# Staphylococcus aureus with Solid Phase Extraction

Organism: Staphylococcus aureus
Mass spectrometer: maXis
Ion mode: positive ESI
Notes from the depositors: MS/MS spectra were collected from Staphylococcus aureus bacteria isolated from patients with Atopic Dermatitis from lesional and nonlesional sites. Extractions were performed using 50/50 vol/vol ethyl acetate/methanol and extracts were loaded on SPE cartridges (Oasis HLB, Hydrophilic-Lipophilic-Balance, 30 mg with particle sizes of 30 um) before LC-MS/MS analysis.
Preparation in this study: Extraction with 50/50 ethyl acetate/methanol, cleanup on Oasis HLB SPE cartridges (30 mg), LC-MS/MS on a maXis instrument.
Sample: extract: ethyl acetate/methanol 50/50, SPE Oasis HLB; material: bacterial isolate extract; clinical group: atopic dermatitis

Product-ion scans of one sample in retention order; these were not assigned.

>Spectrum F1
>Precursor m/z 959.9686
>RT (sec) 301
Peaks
[205.1048,13]
[206.9889,11]
[361.9506,10]
[575.0204,11]
[635.6165,13]
[655.9799,14]
[656.3301,16]
[860.5032,10]
[957.9769,37]
[959.9628,100]

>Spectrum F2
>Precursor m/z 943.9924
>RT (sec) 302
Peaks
[307.2004,4]
[347.0026,3]
[386.8311,7]
[408.9149,3]
[414.2039,3]
[557.5212,4]
[701.0154,5]
[750.1163,5]
[794.9945,7]
[943.9976,100]

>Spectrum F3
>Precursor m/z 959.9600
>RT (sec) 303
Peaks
[171.0875,15]
[300.9101,12]
[426.9343,17]
[435.0096,15]
[439.1580,14]
[558.9935,12]
[566.9356,17]
[826.0176,13]
[957.9835,17]
[959.9659,100]

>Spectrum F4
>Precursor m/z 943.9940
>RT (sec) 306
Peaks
[381.0445,5]
[381.2487,10]
[397.1819,6]
[410.6579,12]
[551.0064,6]
[595.7147,7]
[650.8304,6]
[860.9324,9]
[869.9871,6]
[943.9941,100]

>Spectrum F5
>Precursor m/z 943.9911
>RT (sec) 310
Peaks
[96.9181,6]
[245.8778,5]
[433.1734,4]
[457.5552,5]
[523.2938,4]
[650.8386,6]
[790.0085,6]
[883.2018,4]
[895.2396,5]
[943.9921,100]

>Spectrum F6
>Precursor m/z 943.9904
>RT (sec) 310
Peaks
[372.8138,7]
[434.9013,6]
[437.1887,5]
[450.2003,10]
[476.9459,7]
[479.3422,7]
[569.9950,5]
[701.9904,7]
[922.0104,5]
[943.9920,100]

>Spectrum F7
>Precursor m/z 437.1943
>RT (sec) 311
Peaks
[179.9740,3]
[303.1170,6]
[377.8352,4]
[385.2296,3]
[435.1001,2]
[437.1929,100]

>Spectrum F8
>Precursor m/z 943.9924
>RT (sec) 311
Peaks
[266.0634,17]
[297.0003,8]
[309.0059,10]
[598.9526,7]
[657.9882,6]
[661.0893,12]
[733.9129,13]
[781.0591,19]
[809.3226,8]
[944.0006,100]

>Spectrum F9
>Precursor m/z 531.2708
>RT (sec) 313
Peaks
[101.0312,6]
[112.0465,8]
[119.0845,100]
[120.0865,10]
[133.0631,25]
[263.1250,18]
[307.1120,8]
[397.1997,8]
[411.1645,8]
[531.2664,27]

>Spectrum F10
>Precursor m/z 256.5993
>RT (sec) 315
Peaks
[194.9934,80]
[211.0046,100]

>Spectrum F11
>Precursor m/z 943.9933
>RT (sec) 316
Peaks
[245.1202,16]
[294.9130,9]
[308.1894,9]
[453.1934,9]
[632.5638,8]
[793.5626,10]
[798.8137,11]
[844.7394,5]
[943.9940,100]

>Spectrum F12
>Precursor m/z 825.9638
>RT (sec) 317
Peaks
[237.9605,18]
[245.8936,14]
[250.9548,15]
[327.2235,15]
[489.1367,14]
[535.8737,13]
[581.9058,13]
[693.9413,16]
[823.0312,16]
[825.9585,100]

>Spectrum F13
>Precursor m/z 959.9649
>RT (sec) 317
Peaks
[165.0378,13]
[492.0490,10]
[713.9658,8]
[740.8370,8]
[793.0674,7]
[836.0732,7]
[861.3447,10]
[957.9708,16]
[958.0117,10]
[959.9643,100]

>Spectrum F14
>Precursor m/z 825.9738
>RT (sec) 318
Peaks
[170.9728,13]
[227.9299,10]
[245.8969,11]
[250.9216,14]
[280.9121,13]
[285.0748,12]
[357.8924,11]
[449.9338,10]
[561.8339,10]
[825.9669,100]

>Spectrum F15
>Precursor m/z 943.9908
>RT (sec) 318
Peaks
[305.8634,11]
[321.1029,14]
[332.9239,20]
[340.9155,10]
[437.2089,21]
[463.1078,13]
[678.9552,14]
[771.8500,15]
[897.0161,10]
[943.9946,100]

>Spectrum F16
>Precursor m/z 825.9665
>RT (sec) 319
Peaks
[164.8981,14]
[255.0311,22]
[259.9145,17]
[319.9420,23]
[408.2455,21]
[437.1967,32]
[581.9421,29]
[615.8638,15]
[806.4124,15]
[825.9615,100]

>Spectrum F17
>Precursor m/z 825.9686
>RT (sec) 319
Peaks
[227.9296,13]
[357.9035,19]
[483.8844,13]
[545.3854,11]
[627.9715,9]
[629.1454,11]
[659.9961,9]
[669.0626,9]
[693.9480,11]
[825.9695,100]

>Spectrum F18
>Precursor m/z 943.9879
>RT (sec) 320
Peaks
[182.9855,7]
[240.9045,8]
[406.2380,7]
[472.9298,8]
[517.0220,7]
[538.4940,6]
[546.9625,6]
[578.4926,8]
[923.1442,10]
[943.9935,100]

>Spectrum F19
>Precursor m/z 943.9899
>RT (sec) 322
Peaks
[232.9213,9]
[299.8804,6]
[465.2511,9]
[521.1534,10]
[598.0201,7]
[601.5571,6]
[778.9984,6]
[807.9851,11]
[895.0961,9]
[943.9951,100]

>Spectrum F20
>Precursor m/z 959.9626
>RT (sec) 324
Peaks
[274.9894,11]
[308.7719,8]
[311.1259,9]
[468.8369,10]
[668.7720,11]
[701.0021,9]
[840.7037,8]
[868.6342,10]
[958.0013,18]
[959.9596,100]

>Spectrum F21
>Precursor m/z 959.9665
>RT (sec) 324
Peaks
[226.9138,20]
[232.8392,11]
[243.1295,14]
[287.1938,18]
[442.7758,11]
[629.1023,11]
[678.0235,12]
[800.0898,11]
[876.7911,15]
[959.9681,100]

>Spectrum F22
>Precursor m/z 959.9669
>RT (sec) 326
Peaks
[269.8730,11]
[274.8584,14]
[449.1461,10]
[488.7539,17]
[753.3550,15]
[805.9410,15]
[871.0264,11]
[903.2911,11]
[958.0009,17]
[959.9695,100]

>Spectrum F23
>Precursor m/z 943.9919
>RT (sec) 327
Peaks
[332.9783,21]
[352.6531,10]
[383.1255,18]
[513.9047,16]
[774.9910,18]
[776.9933,9]
[785.9795,8]
[886.1777,10]
[901.9474,16]
[943.9857,100]

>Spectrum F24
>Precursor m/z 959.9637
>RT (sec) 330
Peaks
[289.0308,14]
[290.9207,17]
[402.9431,14]
[629.0556,15]
[648.8845,22]
[723.4199,19]
[784.1671,16]
[927.3332,15]
[957.9776,15]
[959.9712,100]

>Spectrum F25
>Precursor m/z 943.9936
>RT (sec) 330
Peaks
[177.9215,6]
[286.9023,6]
[342.8711,7]
[498.8495,8]
[768.9756,8]
[858.8524,4]
[884.2063,6]
[931.8905,3]
[943.9876,100]

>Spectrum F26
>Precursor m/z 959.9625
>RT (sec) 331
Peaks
[359.2308,10]
[528.2858,11]
[599.0921,10]
[677.1041,10]
[677.9698,10]
[712.4866,14]
[945.0035,9]
[956.8712,11]
[958.0028,19]
[959.9598,100]

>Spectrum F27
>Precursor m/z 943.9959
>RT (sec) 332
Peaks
[482.0372,5]
[489.1485,6]
[712.6411,7]
[733.7097,5]
[792.9059,13]
[825.2257,5]
[886.0315,6]
[898.9341,8]
[912.9445,6]
[943.9843,100]

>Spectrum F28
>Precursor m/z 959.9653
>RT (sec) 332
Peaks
[275.9072,8]
[424.4847,11]
[465.9378,11]
[572.6688,9]
[659.9449,14]
[713.9249,7]
[879.9871,5]
[955.2355,5]
[957.8925,7]
[959.9581,100]

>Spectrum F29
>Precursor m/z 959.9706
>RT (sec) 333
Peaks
[372.9799,10]
[413.1450,10]
[458.1523,10]
[551.9458,11]
[587.2729,11]
[726.0396,16]
[863.5444,12]
[945.3809,12]
[957.9982,22]
[959.9630,100]

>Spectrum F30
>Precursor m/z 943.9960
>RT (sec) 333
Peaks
[314.1674,14]
[345.9908,9]
[405.0096,19]
[422.8550,9]
[823.6499,13]
[877.4874,7]
[882.8190,6]
[905.1347,10]
[943.9833,100]

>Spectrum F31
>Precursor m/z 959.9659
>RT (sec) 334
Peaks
[241.0583,10]
[504.8805,13]
[562.9682,12]
[672.9907,11]
[719.8356,11]
[755.2896,14]
[903.0536,13]
[920.9503,12]
[957.9899,16]
[959.9714,100]

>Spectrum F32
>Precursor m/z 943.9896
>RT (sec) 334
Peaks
[216.8621,15]
[334.9257,11]
[350.9090,12]
[567.1365,7]
[572.6439,8]
[599.2716,11]
[846.9963,11]
[865.9441,23]
[886.0531,12]
[943.9862,100]

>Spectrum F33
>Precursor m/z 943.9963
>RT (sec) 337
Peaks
[282.8474,100]
[438.9409,77]
[453.1450,48]
[472.9238,65]
[565.9660,33]
[571.1104,37]
[639.1416,71]
[690.8535,62]
[884.9977,85]
[932.9476,67]

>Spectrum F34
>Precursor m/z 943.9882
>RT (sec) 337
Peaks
[235.1086,23]
[528.8582,11]
[718.4953,8]
[734.9912,10]
[760.8576,8]
[882.8977,5]
[901.8641,9]
[943.9888,100]

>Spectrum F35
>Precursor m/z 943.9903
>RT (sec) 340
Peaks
[242.9803,8]
[406.7945,13]
[466.8186,14]
[492.0450,7]
[644.0096,6]
[705.3405,11]
[755.7881,6]
[762.8703,11]
[901.8683,10]
[943.9958,100]

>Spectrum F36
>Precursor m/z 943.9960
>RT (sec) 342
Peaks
[173.0210,10]
[185.8173,5]
[367.0266,10]
[371.1678,6]
[629.8350,5]
[631.1285,5]
[641.9740,5]
[749.2554,5]
[878.4791,5]
[943.9971,100]

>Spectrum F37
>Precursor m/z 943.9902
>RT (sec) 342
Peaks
[289.9966,11]
[381.8854,10]
[421.8405,9]
[470.6685,11]
[653.3990,11]
[717.4349,11]
[783.3796,10]
[861.0143,10]
[898.0307,10]
[944.0009,100]

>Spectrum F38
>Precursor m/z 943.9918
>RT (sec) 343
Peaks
[323.0228,6]
[337.1729,6]
[373.0057,6]
[467.1978,5]
[545.1522,7]
[581.0101,8]
[684.9348,8]
[905.8830,4]
[936.5352,3]
[943.9917,100]

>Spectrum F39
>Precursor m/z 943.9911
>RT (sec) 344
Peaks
[278.1104,11]
[513.2237,9]
[536.6913,10]
[576.7364,5]
[618.1364,7]
[722.8804,3]
[815.0494,7]
[905.9247,9]
[943.9835,100]

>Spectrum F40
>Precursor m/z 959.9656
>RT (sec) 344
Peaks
[317.1787,22]
[319.9458,23]
[439.8279,17]
[576.8846,23]
[660.8852,16]
[801.9853,31]
[865.0092,23]
[918.9670,28]
[957.9743,19]
[959.9711,100]

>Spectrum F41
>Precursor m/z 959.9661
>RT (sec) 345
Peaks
[266.0197,7]
[423.0502,16]
[685.9528,8]
[814.8914,8]
[821.8947,9]
[864.8862,8]
[919.0907,7]
[940.8967,10]
[944.5359,8]
[959.9686,100]

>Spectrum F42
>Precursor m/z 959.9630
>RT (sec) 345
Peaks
[198.8676,16]
[245.9387,14]
[399.0198,12]
[579.9282,14]
[805.9546,17]
[856.9506,14]
[895.0436,17]
[903.0844,18]
[957.9890,17]
[959.9655,100]

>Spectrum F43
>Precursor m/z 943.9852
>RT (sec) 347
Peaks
[336.9366,12]
[381.1853,9]
[395.1586,18]
[546.7713,15]
[563.0369,7]
[799.8148,6]
[835.8738,3]
[880.0801,7]
[940.5148,10]
[943.9910,100]

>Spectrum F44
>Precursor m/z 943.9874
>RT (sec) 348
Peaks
[263.0042,11]
[346.0998,8]
[358.7581,9]
[411.8907,7]
[538.5086,10]
[784.8582,6]
[860.7678,7]
[899.9774,6]
[942.2462,7]
[943.9945,100]

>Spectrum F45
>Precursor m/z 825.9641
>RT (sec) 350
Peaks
[128.9552,18]
[185.1108,22]
[198.9690,16]
[245.8959,16]
[309.9077,17]
[312.8946,16]
[584.8890,20]
[684.9968,17]
[822.0100,16]
[825.9682,100]

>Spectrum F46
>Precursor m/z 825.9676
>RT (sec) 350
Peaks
[256.9642,10]
[265.8987,11]
[275.9019,11]
[300.9648,13]
[379.9669,11]
[521.1266,10]
[693.9261,18]
[792.3593,12]
[824.4124,12]
[825.9648,100]

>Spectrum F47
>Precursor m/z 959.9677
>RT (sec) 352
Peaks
[154.0191,17]
[341.4166,16]
[402.2470,15]
[466.7498,12]
[552.2651,14]
[601.2158,12]
[935.0295,13]
[956.5267,14]
[958.0125,15]
[959.9621,100]

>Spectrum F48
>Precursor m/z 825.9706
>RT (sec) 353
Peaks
[103.0351,20]
[263.8923,14]
[266.8722,14]
[337.9054,13]
[411.9527,11]
[469.9212,22]
[471.9240,12]
[581.9030,13]
[677.9813,10]
[825.9610,100]

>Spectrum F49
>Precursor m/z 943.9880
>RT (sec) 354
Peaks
[116.9198,13]
[245.0723,8]
[327.1411,8]
[494.9785,9]
[713.0728,8]
[788.8856,6]
[824.1011,4]
[882.0435,4]
[924.3284,8]
[943.9912,100]

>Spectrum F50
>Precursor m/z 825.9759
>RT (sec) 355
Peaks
[126.9426,12]
[297.9233,12]
[340.9019,15]
[355.8981,23]
[434.7788,13]
[467.9299,21]
[469.9100,12]
[470.8950,13]
[542.7414,11]
[825.9699,100]

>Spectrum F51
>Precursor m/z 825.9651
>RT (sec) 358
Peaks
[264.8972,15]
[305.9378,11]
[335.9261,13]
[336.8832,12]
[407.8670,10]
[488.9371,12]
[531.1550,11]
[582.9292,12]
[693.9318,9]
[825.9622,100]

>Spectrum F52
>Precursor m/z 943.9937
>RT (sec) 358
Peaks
[182.0694,21]
[182.9935,11]
[340.8840,17]
[342.2326,20]
[717.1681,10]
[761.0421,14]
[810.6264,6]
[944.0077,100]

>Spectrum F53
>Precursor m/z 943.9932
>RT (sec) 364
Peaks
[244.9392,7]
[493.2144,7]
[505.7279,5]
[505.8768,4]
[751.0883,6]
[864.5362,3]
[924.9191,5]
[942.0044,3]
[943.9888,100]

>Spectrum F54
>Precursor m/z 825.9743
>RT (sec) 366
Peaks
[247.9235,58]
[266.8845,45]
[270.9379,53]
[295.2149,87]
[355.8997,64]
[441.9831,51]
[641.8559,51]
[686.6989,39]
[695.9323,100]
[711.9440,42]

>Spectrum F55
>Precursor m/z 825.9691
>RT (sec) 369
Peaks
[229.9201,30]
[263.8943,23]
[317.0699,27]
[335.0833,26]
[356.8654,25]
[357.8928,24]
[469.2393,21]
[512.2609,24]
[581.9297,30]
[825.9681,100]

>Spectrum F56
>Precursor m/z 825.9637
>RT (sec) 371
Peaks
[245.8958,27]
[261.9134,21]
[293.2046,21]
[481.9197,21]
[503.2513,22]
[611.3764,18]
[693.9437,56]
[767.4269,22]
[795.4683,22]
[825.9702,100]

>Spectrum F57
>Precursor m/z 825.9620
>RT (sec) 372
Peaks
[218.1245,25]
[337.9077,18]
[430.8372,16]
[434.7565,17]
[559.9370,16]
[580.7741,21]
[581.9374,24]
[599.2155,19]
[693.9597,24]
[825.9640,100]

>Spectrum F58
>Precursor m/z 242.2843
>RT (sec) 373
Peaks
[241.1045,13]
[242.2830,100]

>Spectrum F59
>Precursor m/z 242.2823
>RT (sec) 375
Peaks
[230.9547,6]
[242.2841,100]

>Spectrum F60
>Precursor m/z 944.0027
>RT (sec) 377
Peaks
[227.1915,5]
[246.8758,15]
[357.0077,12]
[384.7678,8]
[740.7240,15]
[902.2443,7]
[903.0870,11]
[905.1064,7]
[918.8587,6]
[943.9977,100]
